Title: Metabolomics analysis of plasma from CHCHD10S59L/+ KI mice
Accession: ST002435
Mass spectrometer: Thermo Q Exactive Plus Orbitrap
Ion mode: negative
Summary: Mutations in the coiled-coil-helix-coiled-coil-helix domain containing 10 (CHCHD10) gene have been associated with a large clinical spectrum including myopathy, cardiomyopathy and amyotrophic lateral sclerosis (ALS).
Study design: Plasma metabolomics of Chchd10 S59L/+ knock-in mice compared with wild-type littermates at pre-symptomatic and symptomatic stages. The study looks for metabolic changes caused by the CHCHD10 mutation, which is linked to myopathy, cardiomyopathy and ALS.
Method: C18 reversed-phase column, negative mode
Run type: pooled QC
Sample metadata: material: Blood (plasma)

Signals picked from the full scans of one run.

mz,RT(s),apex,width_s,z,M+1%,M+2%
336.859,1,7.3e6,5,1,8,-
308.864,1,3.6e6,5,1,6,-
326.830,1,1.2e6,6,1,9,30
134.894,21,1.2e6,22,-,-,-
99.924,29,2.1e6,24,-,-,-
114.933,32,2.2e6,21,-,-,-
116.927,34,4.5e7,22,-,-,-
207.931,36,8.1e6,22,1,3,-
261.851,36,4.1e6,18,-,-,-
235.926,36,1.1e7,23,-,-,-
117.927,36,5.1e6,22,1,9,-
118.926,36,1.3e6,19,-,-,-
352.854,37,3.7e6,18,-,-,-
291.884,39,2.1e6,2,1,6,-
246.886,39,2.7e6,2,-,-,-
275.906,39,2.5e6,3,1,17,14
130.983,39,2.2e6,3,1,13,14
365.884,39,2.2e6,2,1,9,3
405.864,39,1.8e6,2,1,20,15
548.853,39,1.5e6,2,1,22,22
421.842,39,1.5e6,2,1,9,-
174.955,39,3.6e7,3,1,3,1
288.937,39,1.9e7,2,1,14,13
304.914,39,1.3e7,2,1,6,5
272.959,39,8.7e6,2,1,23,24
418.895,39,5.3e6,2,1,18,15
146.960,39,3.8e6,3,1,3,-
402.917,39,3.5e6,2,1,31,31
434.872,39,3.0e6,2,1,8,11
225.897,40,1.2e6,25,-,-,-
115.920,40,2.2e7,21,1,11,3
158.978,40,1.3e7,4,1,2,14
144.922,40,3.1e6,22,-,-,-
356.924,40,2.5e6,1,1,20,14
372.902,40,2.4e6,1,1,7,-
159.978,40,1.6e6,4,1,15,-
486.882,40,1.4e6,1,-,-,-
113.925,40,1.2e6,20,-,-,-
132.922,40,3.1e6,2,-,-,-
440.889,40,2.3e6,1,-,-,-
424.912,40,2.1e6,1,1,16,16
508.876,40,1.7e6,1,1,10,-
492.899,40,1.3e6,1,1,19,-
242.944,40,8.1e6,3,1,5,2
226.966,40,7.7e6,3,1,11,15
310.932,40,4.7e6,2,1,6,2
576.863,40,1.2e6,1,-,-,-
362.941,41,7.0e6,2,1,16,13
378.918,41,6.2e6,3,1,5,-
294.954,41,5.7e6,2,1,13,14
446.906,41,2.9e6,3,1,10,7
514.893,41,2.2e6,3,1,12,5
582.880,41,1.7e6,3,1,15,13
430.929,41,1.4e6,2,1,18,11
394.892,41,2.3e6,4,1,7,19
530.867,41,2.1e6,4,1,10,13
598.855,41,1.7e6,3,1,14,16
666.842,41,1.5e6,3,1,18,14
650.867,41,1.2e6,2,1,16,10
462.880,42,1.9e6,4,1,9,-
588.898,42,1.9e6,7,1,13,-
740.848,43,1.5e6,7,-,-,-
788.769,45,4.2e6,4,1,21,27
856.757,45,2.4e6,4,1,30,36
806.788,45,1.3e6,4,1,51,18
468.897,46,1.7e7,5,1,8,8
536.885,46,1.2e7,6,1,9,9
620.846,46,1.1e7,5,1,10,17
604.872,46,7.0e6,6,1,10,10
704.808,46,6.1e6,5,1,17,26
688.834,46,5.7e6,5,1,14,17
772.795,46,4.8e6,5,-,-,-
720.782,46,4.4e6,3,1,17,31
520.911,46,4.0e6,6,1,11,-
756.821,46,3.6e6,6,1,19,15
672.860,46,2.8e6,6,-,-,-
840.783,46,2.7e6,5,1,26,25
736.756,46,1.7e6,3,1,17,44
824.809,46,1.7e6,6,1,22,18
654.793,46,1.4e6,3,1,15,16
774.795,46,1.3e6,4,1,16,-
112.984,46,1.5e8,6,1,2,1
248.960,46,5.5e7,6,1,4,2
316.948,46,3.4e7,6,1,6,-
332.922,46,3.2e7,5,1,6,6
180.972,46,2.9e7,6,1,3,-
264.935,46,2.8e7,4,1,4,7
400.909,46,2.1e7,5,1,7,6
484.871,46,1.7e7,4,1,9,14
128.958,46,1.6e7,4,1,2,8
552.859,46,1.6e7,5,1,8,15
416.884,46,1.5e7,4,1,7,13
384.936,46,1.4e7,6,1,7,2
348.896,46,1.4e7,4,1,7,14
568.832,46,9.8e6,4,1,11,22
500.845,46,9.3e6,4,1,8,19
636.820,46,8.2e6,4,1,10,25
452.923,46,7.4e6,7,1,10,4
280.909,46,6.4e6,4,1,6,15
196.946,46,6.0e6,4,-,-,-
432.857,46,5.2e6,3,1,7,24
652.794,46,4.4e6,3,-,-,-
584.806,46,3.9e6,3,-,-,-
364.870,46,3.1e6,4,1,6,22
516.819,46,2.4e6,3,1,7,38
804.743,46,1.7e6,3,1,19,39
668.768,46,1.4e6,3,1,13,37
586.805,46,1.2e6,3,1,17,12
172.022,47,1.6e6,3,-,-,-
115.919,47,1.2e6,2,-,-,-
349.024,48,2.0e6,2,1,10,-
432.986,48,1.3e6,2,-,-,-
213.049,48,1.0e7,3,1,6,1
281.037,48,2.0e6,2,-,-,-
364.998,48,1.4e6,2,1,10,9
259.982,48,1.2e6,3,-,-,-
343.944,48,1.3e6,3,-,-,-
411.931,48,1.2e6,2,-,-,-
191.994,48,5.3e6,3,1,4,6
327.970,48,1.6e6,2,-,-,-
186.038,49,3.8e6,3,-,-,-
59.012,49,3.0e6,1,-,-,-
198.049,50,3.9e6,2,1,6,3
293.049,50,1.7e6,3,1,11,-
104.034,50,1.4e6,3,-,-,-
143.034,50,1.4e7,3,1,7,-
302.101,50,5.0e6,3,1,11,-
125.023,50,1.3e6,3,-,-,-
179.055,50,1.8e8,3,1,6,1
225.061,50,8.4e7,3,1,8,2
89.023,50,5.4e7,3,1,3,1
161.045,50,2.6e7,3,1,7,1
71.012,50,1.8e7,3,-,-,-
101.023,50,1.7e7,3,1,4,1
131.034,50,5.5e6,3,1,10,-
87.007,50,4.3e6,3,1,4,3
130.061,50,3.5e6,2,-,-,-
310.126,50,3.3e6,3,1,16,-
85.028,50,2.5e6,2,1,6,-
95.013,50,1.4e6,3,-,-,-
164.956,50,1.4e6,1,-,-,-
119.034,50,3.0e7,3,1,5,1
113.023,50,2.0e7,3,1,7,1
149.045,50,5.5e6,3,1,6,-
181.071,50,2.9e6,3,-,-,-
242.080,50,1.5e6,3,-,-,-
284.099,50,1.2e6,3,1,14,-
145.061,51,2.2e7,5,1,6,-
59.012,51,4.8e6,2,1,3,-
131.081,51,2.3e6,4,-,-,-
124.006,51,5.2e7,4,1,3,4
118.050,51,1.0e7,4,1,5,-
154.011,51,9.9e6,3,1,6,-
298.115,51,6.9e6,3,1,12,-
337.126,51,5.8e6,3,1,15,3
325.126,51,5.8e6,3,1,13,3
221.999,51,3.2e6,3,1,6,-
412.031,51,2.8e6,3,1,14,-
174.088,51,2.6e6,4,-,-,-
304.071,51,2.4e6,3,1,7,-
164.038,51,2.0e6,3,-,-,-
237.973,51,1.8e6,2,-,-,-
157.061,51,4.3e6,3,1,6,-
78.958,51,3.2e6,1,-,-,-
344.102,51,2.0e6,3,1,18,-
286.061,51,1.9e6,3,1,9,-
307.115,51,1.3e6,3,1,19,-
128.034,51,1.3e6,5,-,-,-
127.050,51,1.3e6,5,-,-,-
193.035,52,1.1e7,3,-,-,-
157.036,52,7.7e6,3,1,4,-
146.045,52,2.8e6,5,1,9,-
365.005,52,1.9e6,2,1,15,-
273.971,52,1.9e6,2,-,-,-
269.088,52,1.7e6,2,-,-,-
159.077,52,1.6e6,3,-,-,-
160.061,52,1.3e6,2,-,-,-
72.992,52,4.0e6,3,-,-,-
114.933,52,1.5e6,2,-,-,-
366.109,52,4.7e6,2,-,-,-
253.057,52,2.9e6,2,-,-,-
279.090,52,1.7e6,1,-,-,-
132.029,52,7.6e7,2,1,4,1
367.105,52,2.0e7,2,1,13,3
164.956,52,7.3e6,3,-,-,-
88.039,52,3.8e6,4,-,-,-
312.094,52,2.2e6,2,-,-,-
354.073,52,1.6e6,2,1,15,-
315.094,52,1.4e6,2,-,-,-
75.007,52,1.4e6,3,-,-,-
424.032,52,1.3e6,1,1,20,-
277.033,53,6.7e7,2,1,6,2
135.029,53,5.8e7,2,1,4,1
116.927,53,4.8e7,2,-,-,-
195.051,53,4.6e7,3,1,6,1
165.040,53,1.1e7,3,1,5,-
264.041,53,5.6e6,3,1,5,-
117.927,53,5.1e6,2,1,8,-
251.989,53,4.0e6,2,1,6,-
396.992,53,2.7e6,1,1,8,-
114.933,53,2.5e6,1,-,-,-
284.916,53,1.9e6,2,-,-,-
180.930,53,1.6e6,2,-,-,-
118.926,53,1.5e6,2,-,-,-
175.047,53,1.4e6,2,-,-,-
329.945,53,1.2e6,2,-,-,-
96.968,53,1.0e8,2,-,-,-
216.928,53,1.6e7,2,-,-,-
78.958,53,1.5e7,2,-,-,-
115.920,53,1.1e7,1,-,-,-
323.079,53,5.4e6,1,1,9,-
336.888,53,4.3e6,2,-,-,-
352.862,53,2.9e6,2,-,-,-
230.007,53,2.8e6,1,-,-,-
99.924,53,1.6e6,3,-,-,-
255.014,53,1.5e6,1,-,-,-
322.083,53,1.5e6,1,-,-,-
439.086,53,1.4e6,2,-,-,-
380.896,53,1.3e6,1,-,-,-
472.821,53,1.2e6,2,-,-,-
194.946,53,2.7e7,1,-,-,-
176.935,53,1.5e7,2,-,-,-
196.894,53,8.6e6,1,-,-,-
314.906,53,8.6e6,1,-,-,-
232.902,53,4.7e6,2,-,-,-
383.101,53,3.0e6,1,1,11,-
198.917,53,3.0e6,2,-,-,-
330.880,53,2.8e6,2,-,-,-
434.865,53,2.6e6,1,-,-,-
412.883,53,2.4e6,1,-,-,-
292.924,53,2.1e6,1,-,-,-
450.839,53,1.9e6,1,-,-,-
158.924,53,1.5e6,2,-,-,-
381.085,53,1.3e6,1,-,-,-
215.032,53,6.6e7,2,1,6,34
278.982,53,1.2e7,2,1,10,3
259.023,53,2.5e6,2,1,8,-
209.030,53,2.4e6,2,1,8,-
199.969,53,2.2e6,3,-,-,-
154.927,54,1.2e7,2,-,-,-
160.841,54,5.5e6,14,-,-,-
156.924,54,3.9e6,2,-,-,-
257.811,54,1.8e6,4,-,-,-
274.888,54,1.7e6,2,-,-,-
259.808,54,1.4e6,5,-,-,-
172.898,54,1.4e6,2,-,-,-
303.921,54,1.3e6,1,-,-,-
290.861,54,1.3e6,2,-,-,-
92.927,54,9.2e6,6,-,-,-
94.924,54,6.7e6,5,-,-,-
170.901,54,3.3e6,2,-,-,-
221.834,54,2.0e6,4,-,-,-
223.831,54,1.3e6,4,-,-,-
108.901,54,4.8e6,5,-,-,-
164.835,54,1.6e6,10,-,-,-
203.067,54,1.1e7,4,1,7,-
110.898,54,2.8e6,5,-,-,-
132.945,55,6.6e6,5,-,-,-
173.092,55,1.6e6,2,-,-,-
135.894,55,7.3e6,2,-,-,-
199.037,55,2.8e6,3,1,6,32
302.993,55,2.7e6,2,1,12,-
134.942,55,2.3e6,5,-,-,-
105.018,55,1.5e6,4,-,-,-
180.841,56,2.6e6,2,-,-,-
178.843,56,2.5e6,2,-,-,-
162.838,56,5.3e6,14,-,-,-
314.993,56,4.0e6,2,1,11,-
321.966,56,1.6e6,4,1,10,29
237.049,56,7.3e6,2,1,8,-
233.078,56,5.6e6,4,-,-,-
335.027,56,2.4e6,2,1,9,-
377.086,56,1.5e6,2,1,16,24
351.000,56,1.2e6,2,-,-,-
215.067,57,1.1e8,2,1,9,1
313.045,57,6.7e6,1,1,9,2
253.023,57,3.7e6,2,1,7,6
171.006,57,1.8e6,8,-,-,-
229.012,58,1.2e6,10,-,-,-
197.807,58,1.1e8,12,-,-,-
195.811,58,8.3e7,12,-,-,-
199.804,58,5.4e7,12,-,-,-
132.899,58,3.4e6,11,-,-,-
201.802,58,1.2e7,12,1,3,9
134.894,59,6.9e7,11,-,-,-
136.891,59,2.3e7,11,-,-,-
137.891,59,2.5e6,11,-,-,-
196.811,59,1.9e6,12,-,-,-
198.808,59,2.4e6,12,-,-,-
193.815,60,4.4e6,12,-,-,-
209.808,60,1.7e6,6,-,-,-
241.758,60,1.2e7,8,1,2,63
135.894,60,7.4e6,7,-,-,-
239.760,60,5.7e6,8,-,-,-
172.842,60,2.7e6,10,-,-,-
78.917,60,1.6e6,9,-,-,-
174.839,60,2.4e6,10,-,-,-
245.752,60,2.3e6,8,-,-,-
200.805,61,1.2e6,12,-,-,-
80.915,61,1.5e6,9,-,-,-
162.842,62,1.6e6,11,-,-,-
164.838,62,1.5e6,10,-,-,-
205.839,63,5.2e6,11,-,-,-
133.013,63,5.1e6,5,1,5,-
207.836,63,5.5e6,11,1,2,31
157.862,63,1.6e6,11,-,-,-
122.893,63,1.5e6,8,-,-,-
217.865,64,1.3e6,4,-,-,-
61.987,64,6.2e6,7,-,-,-
215.868,64,2.0e6,4,-,-,-
261.073,64,4.8e6,12,-,-,-
297.733,64,2.1e6,3,1,14,43
295.736,64,1.6e6,3,-,-,-
313.066,65,8.0e6,3,1,10,2
329.040,65,3.1e6,2,1,13,-
315.042,65,1.4e6,12,-,-,-
233.078,66,9.0e6,5,1,9,-
379.972,66,1.2e6,3,-,-,-
347.003,66,2.1e6,4,-,-,-
672.063,66,1.3e6,2,1,30,29
658.069,66,1.7e6,6,1,26,-
134.894,67,7.1e7,4,-,-,-
136.891,67,2.3e7,4,-,-,-
135.894,67,7.1e6,4,1,9,37
605.157,67,5.9e6,9,-,-,-
132.899,67,3.7e6,4,-,-,-
688.998,67,3.5e6,10,-,-,-
153.868,67,3.5e6,3,-,-,-
621.131,67,2.3e6,6,-,-,-
155.865,67,2.1e6,3,-,-,-
389.061,68,2.5e6,7,1,13,-
99.924,68,1.2e6,4,-,-,-
191.019,68,4.0e6,6,-,-,-
639.095,68,2.3e6,21,-,-,-
116.920,68,1.6e6,30,-,-,-
144.922,68,1.6e6,7,-,-,-
606.160,68,1.6e6,8,-,-,-
115.919,69,1.2e7,30,-,-,-
417.083,69,1.8e6,4,-,-,-
229.048,69,1.4e6,4,-,-,-
239.077,69,1.2e6,4,-,-,-
344.998,69,1.6e7,30,-,-,-
636.086,70,2.0e7,21,-,-,-
477.077,70,2.6e6,7,-,-,-
290.951,70,1.5e6,5,-,-,-
343.995,70,1.4e8,30,-,-,-
342.000,70,8.7e6,28,1,12,-
152.001,70,3.9e6,9,1,6,-
346.000,70,3.0e6,28,-,-,-
578.081,70,1.7e6,23,-,-,-
160.024,71,2.7e6,5,-,-,-
132.922,71,1.7e6,6,-,-,-
634.091,71,1.5e6,20,-,-,-
444.093,71,3.3e6,9,-,-,-
112.984,71,1.2e6,6,-,-,-
391.009,72,2.8e7,20,1,19,-
103.919,72,1.2e6,17,-,-,-
291.215,72,1.6e6,5,-,-,-
273.073,73,3.1e6,16,-,-,-
187.041,73,2.8e6,5,-,-,-
583.175,74,3.2e7,15,1,25,-
637.089,74,5.4e6,21,1,30,-
243.968,74,4.1e6,3,-,-,-
221.012,74,2.4e6,4,-,-,-
403.066,74,1.8e6,9,-,-,-
99.924,74,2.1e6,4,-,-,-
112.984,74,1.6e6,3,-,-,-
89.023,74,3.0e8,5,1,3,1
188.949,74,1.7e6,4,-,-,-
110.974,75,1.2e6,8,-,-,-
291.084,75,1.2e9,17,1,11,-
294.092,75,2.2e6,15,-,-,-
96.959,76,1.4e6,11,-,-,-
389.015,77,1.4e6,20,-,-,-
247.094,77,4.1e6,16,1,10,-
585.180,77,2.1e6,15,-,-,-
293.088,78,2.1e7,16,-,-,-
459.112,79,6.0e6,4,1,17,6
167.020,79,5.7e6,5,-,-,-
290.953,79,1.5e6,6,-,-,-
144.922,82,1.4e6,20,-,-,-
96.959,83,1.6e6,6,-,-,-
87.007,84,3.6e6,4,1,5,-
340.000,84,1.7e6,25,-,-,-
173.008,85,1.4e6,6,-,-,-
192.022,85,7.6e6,6,1,23,-
638.147,85,2.7e6,4,-,-,-
191.019,86,1.3e8,6,-,-,-
111.008,86,1.2e7,6,-,-,-
87.007,86,3.5e6,4,-,-,-
389.051,88,4.2e6,22,-,-,-
313.066,88,1.9e6,13,-,-,-
180.066,88,4.2e6,4,1,10,-
346.056,88,3.4e6,6,1,12,-
645.089,90,1.3e6,10,-,-,-
166.017,92,2.5e6,9,-,-,-
352.997,92,9.9e6,6,1,10,57
356.993,92,3.6e6,6,1,11,4
145.013,94,2.1e6,10,1,6,-
168.835,95,1.2e6,9,-,-,-
